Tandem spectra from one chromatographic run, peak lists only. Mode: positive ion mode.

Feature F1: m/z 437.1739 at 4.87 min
<peaks>
110.073|619
144.116|1000
145.054|810
243.225|460
</peaks>

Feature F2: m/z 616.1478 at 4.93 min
<peaks>
498.156|98
499.146|36
543.139|33
555.167|138
557.163|1000
558.168|359
559.167|89
614.179|172
</peaks>

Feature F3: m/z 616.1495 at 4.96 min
<peaks>
498.151|74
499.153|46
555.167|89
556.185|31
557.162|1000
558.164|389
559.166|90
614.177|148
</peaks>

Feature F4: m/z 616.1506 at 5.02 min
<peaks>
498.146|100
555.164|79
557.162|1000
558.167|416
559.164|84
614.177|116
</peaks>

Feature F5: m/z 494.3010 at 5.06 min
<peaks>
104.109|292
105.110|34
125.003|124
137.134|45
184.076|1000
258.110|36
311.260|130
312.259|31
319.125|32
417.239|31
476.315|80
477.303|58
</peaks>

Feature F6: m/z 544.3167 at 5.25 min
<peaks>
104.108|267
125.001|211
184.076|1000
185.078|49
258.111|34
483.247|70
526.329|80
</peaks>

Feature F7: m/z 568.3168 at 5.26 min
<peaks>
104.108|225
125.001|185
184.076|1000
185.077|51
258.111|48
385.274|31
550.329|146
551.331|48
</peaks>

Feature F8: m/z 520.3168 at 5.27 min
<peaks>
104.108|212
125.002|98
184.076|1000
185.076|83
258.110|43
337.276|63
502.327|131
503.333|46
</peaks>

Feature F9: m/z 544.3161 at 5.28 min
<peaks>
104.108|168
125.001|137
184.075|1000
185.078|51
258.110|53
526.329|138
527.329|51
</peaks>

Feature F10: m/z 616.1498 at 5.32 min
<peaks>
498.153|104
543.142|33
555.170|73
556.173|32
557.162|1000
558.165|395
559.168|81
572.141|34
614.183|147
</peaks>

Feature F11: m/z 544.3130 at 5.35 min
<peaks>
104.110|148
118.086|50
125.003|177
184.075|1000
185.084|32
258.101|43
526.322|96
527.326|58
</peaks>

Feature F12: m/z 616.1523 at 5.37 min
<peaks>
498.145|114
543.142|52
544.145|44
555.173|59
556.167|45
557.164|1000
558.169|333
559.162|102
614.176|159
</peaks>

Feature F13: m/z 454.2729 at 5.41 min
<peaks>
257.249|32
282.278|121
283.284|34
313.275|1000
314.276|234
315.280|59
</peaks>

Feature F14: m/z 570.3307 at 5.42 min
<peaks>
104.107|210
125.001|224
184.076|1000
185.074|69
228.989|35
249.987|35
258.112|59
387.283|68
409.212|31
441.952|34
552.345|105
568.336|46
</peaks>

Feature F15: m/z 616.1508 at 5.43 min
<peaks>
184.074|42
428.216|33
486.762|33
498.142|97
543.137|44
555.160|99
557.162|1000
558.164|245
559.163|78
572.141|35
614.189|156
</peaks>

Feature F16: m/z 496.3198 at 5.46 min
<peaks>
104.109|229
125.001|138
184.076|1000
185.076|55
258.112|59
313.276|125
478.329|175
479.333|39
</peaks>

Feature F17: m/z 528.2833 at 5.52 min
<peaks>
84.044|42
117.070|64
145.111|47
184.071|169
197.121|64
227.178|44
242.149|55
243.151|47
268.225|48
285.264|36
289.884|45
313.246|57
314.257|52
356.294|293
357.299|54
385.261|73
387.286|1000
388.291|198
389.301|75
462.515|49
</peaks>

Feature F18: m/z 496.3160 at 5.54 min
<peaks>
104.108|298
125.004|57
166.063|69
184.075|1000
240.111|50
258.111|74
313.269|89
394.225|64
478.323|249
479.326|114
494.383|62
</peaks>

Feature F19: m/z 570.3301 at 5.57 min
<peaks>
104.108|181
125.001|168
184.074|1000
258.112|53
385.274|80
387.285|46
552.342|111
553.350|62
</peaks>

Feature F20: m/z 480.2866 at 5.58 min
<peaks>
98.988|49
104.108|609
105.112|33
125.000|432
149.135|58
181.036|50
184.072|577
185.078|55
247.252|48
265.254|66
276.192|84
296.936|32
308.289|215
339.288|1000
340.294|312
341.289|32
</peaks>

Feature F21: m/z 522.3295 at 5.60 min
<peaks>
104.108|199
125.001|143
184.075|1000
185.078|48
258.111|57
339.289|110
504.343|141
505.345|48
</peaks>

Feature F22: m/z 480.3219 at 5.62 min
<peaks>
98.985|94
104.109|893
125.001|639
143.005|61
166.060|94
181.025|326
184.074|1000
185.081|96
186.078|79
240.099|578
324.908|83
339.287|85
340.283|136
341.289|72
</peaks>

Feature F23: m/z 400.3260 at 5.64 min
<peaks>
100.123|295
115.962|410
144.108|180
239.234|223
341.164|187
341.262|1000
342.277|540
</peaks>

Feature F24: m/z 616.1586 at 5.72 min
<peaks>
393.968|33
498.148|90
499.149|81
543.164|36
555.176|91
557.163|1000
558.168|403
559.174|100
585.087|42
614.181|187
</peaks>

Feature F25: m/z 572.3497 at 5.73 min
<peaks>
93.070|109
105.069|153
108.089|75
119.084|83
124.998|73
131.084|49
133.104|89
135.078|55
143.082|77
155.091|51
157.087|51
159.119|73
184.075|829
227.173|51
311.248|77
385.273|1000
386.276|452
387.280|83
389.306|70
398.279|109
551.391|83
554.344|53
557.139|98
</peaks>

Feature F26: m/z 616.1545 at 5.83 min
<peaks>
289.950|72
498.148|181
499.158|44
540.017|83
544.976|42
555.178|158
556.159|57
557.164|1000
558.167|372
559.169|51
598.170|43
614.181|190
</peaks>

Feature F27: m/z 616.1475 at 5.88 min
<peaks>
344.406|70
416.206|73
498.156|175
543.153|58
556.185|62
557.168|1000
558.167|548
559.160|200
614.177|151
</peaks>

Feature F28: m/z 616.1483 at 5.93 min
<peaks>
336.198|64
498.149|159
540.011|90
555.162|55
557.165|1000
558.164|491
559.185|71
614.183|88
</peaks>

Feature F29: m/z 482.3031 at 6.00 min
<peaks>
310.311|161
311.315|32
341.306|1000
342.307|212
</peaks>

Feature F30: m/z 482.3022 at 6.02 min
<peaks>
310.311|142
311.315|40
341.306|1000
342.306|299
343.305|30
</peaks>

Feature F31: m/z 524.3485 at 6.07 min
<peaks>
104.109|214
125.001|111
184.075|1000
185.075|83
258.110|58
341.308|99
342.313|32
506.357|175
507.361|48
</peaks>

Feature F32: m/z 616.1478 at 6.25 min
<peaks>
129.113|107
182.968|116
184.073|159
269.934|116
282.973|83
337.184|83
361.283|76
393.948|95
498.156|101
540.009|101
544.152|76
548.131|113
555.162|76
557.167|1000
558.166|358
614.172|211
</peaks>

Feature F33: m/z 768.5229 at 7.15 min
<peaks>
86.096|64
105.085|77
125.003|82
132.107|89
133.106|139
155.015|85
160.124|50
184.072|319
203.176|85
245.212|79
249.267|75
267.256|119
269.238|50
285.289|82
310.314|147
311.317|50
330.288|157
337.278|72
339.273|72
341.308|1000
342.312|455
343.309|77
361.277|174
362.289|60
395.319|60
581.250|80
625.511|70
626.518|48
627.536|921
628.538|431
629.526|135
730.443|67
765.432|50
</peaks>

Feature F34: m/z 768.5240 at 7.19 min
<peaks>
91.054|47
93.074|46
95.086|79
96.085|47
105.069|148
107.086|88
109.103|74
117.071|71
119.084|168
131.088|79
161.135|57
184.076|550
203.175|63
267.280|54
269.223|46
285.274|68
310.314|148
330.272|367
331.277|65
339.298|96
341.307|975
342.309|200
343.302|61
361.287|47
362.289|69
363.285|39
367.078|58
395.318|102
396.320|65
625.514|74
627.531|1000
628.536|438
629.535|168
</peaks>

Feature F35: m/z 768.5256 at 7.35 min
<peaks>
91.055|58
105.072|68
106.071|34
109.102|63
111.119|42
115.050|35
117.069|44
119.090|53
123.115|49
125.003|43
133.098|93
184.074|622
185.078|133
189.176|31
203.176|40
267.266|77
270.228|37
287.241|37
310.309|57
311.306|35
330.276|239
339.274|39
341.304|1000
342.308|269
395.304|42
396.327|49
436.259|48
616.186|33
625.519|31
626.499|48
627.533|933
628.535|570
629.540|151
731.458|35
</peaks>

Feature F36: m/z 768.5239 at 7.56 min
<peaks>
91.055|63
95.092|35
105.070|39
107.084|57
117.068|46
119.088|84
125.002|121
133.103|79
135.116|36
155.008|57
157.097|53
184.075|590
185.082|57
186.079|51
203.180|80
204.175|59
264.265|61
267.266|59
268.276|41
269.227|44
310.311|122
330.276|87
331.281|61
339.297|49
341.305|1000
342.311|253
343.298|63
349.905|35
361.274|36
395.313|105
417.129|38
627.533|967
628.535|431
629.543|80
754.975|40
765.514|76
</peaks>

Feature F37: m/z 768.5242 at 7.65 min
<peaks>
93.070|45
95.085|68
105.073|45
107.080|33
109.102|49
121.100|46
129.067|47
131.084|60
135.126|36
143.083|36
147.115|54
171.110|55
184.073|583
203.180|51
267.265|50
270.230|36
310.309|88
330.276|124
331.291|77
339.289|65
341.303|871
342.310|231
361.277|77
362.274|47
395.320|123
396.333|36
426.739|36
451.287|40
551.779|35
625.517|94
627.534|1000
628.535|515
629.537|158
650.263|37
675.058|35
766.506|43
</peaks>

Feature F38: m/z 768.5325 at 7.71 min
<peaks>
85.106|40
91.053|37
93.070|62
95.084|128
97.100|32
105.070|126
109.106|57
125.002|114
137.134|55
184.075|460
185.080|76
203.179|82
204.181|33
227.172|31
267.276|115
268.280|38
269.219|46
270.226|38
285.277|46
310.317|95
330.275|273
339.274|70
341.307|888
342.311|195
361.275|97
381.732|38
395.309|94
463.393|41
624.510|31
625.510|57
627.532|1000
628.536|388
629.541|130
630.543|45
765.259|39
</peaks>

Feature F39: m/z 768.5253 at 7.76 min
<peaks>
91.052|112
93.068|41
98.985|35
105.073|44
117.073|46
119.086|53
124.999|95
131.097|33
133.105|50
134.109|34
143.011|50
145.099|51
161.138|51
184.072|478
185.076|45
203.180|55
241.201|53
267.266|73
269.222|55
310.310|95
330.280|117
331.265|49
339.296|99
341.304|999
342.306|357
358.319|34
361.268|44
395.320|79
487.349|41
493.168|35
625.523|58
627.532|1000
628.537|516
629.548|111
</peaks>

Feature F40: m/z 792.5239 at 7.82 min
<peaks>
95.085|71
117.067|30
119.088|38
125.001|48
184.074|1000
185.075|88
267.265|36
310.306|63
341.302|144
342.302|46
354.276|44
355.282|36
385.275|55
651.531|524
652.533|284
653.542|161
654.546|37
</peaks>

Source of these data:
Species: Mus musculus
Mass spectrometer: micrOTOF-Q II
Preparation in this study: Heart tissue extracted into aqueous and organic phases; analysed by LC-MS on a micrOTOF-Q II.
Run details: material: heart tissue; treatment: infected with Trypanosoma cruzi; extract: aqueous; strain: C3H/HeJ
Data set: Determinants of Chagas disease progression
Tags: Chagas disease, Trypanosoma cruzi, heart, cardiac, GNPS, mouse
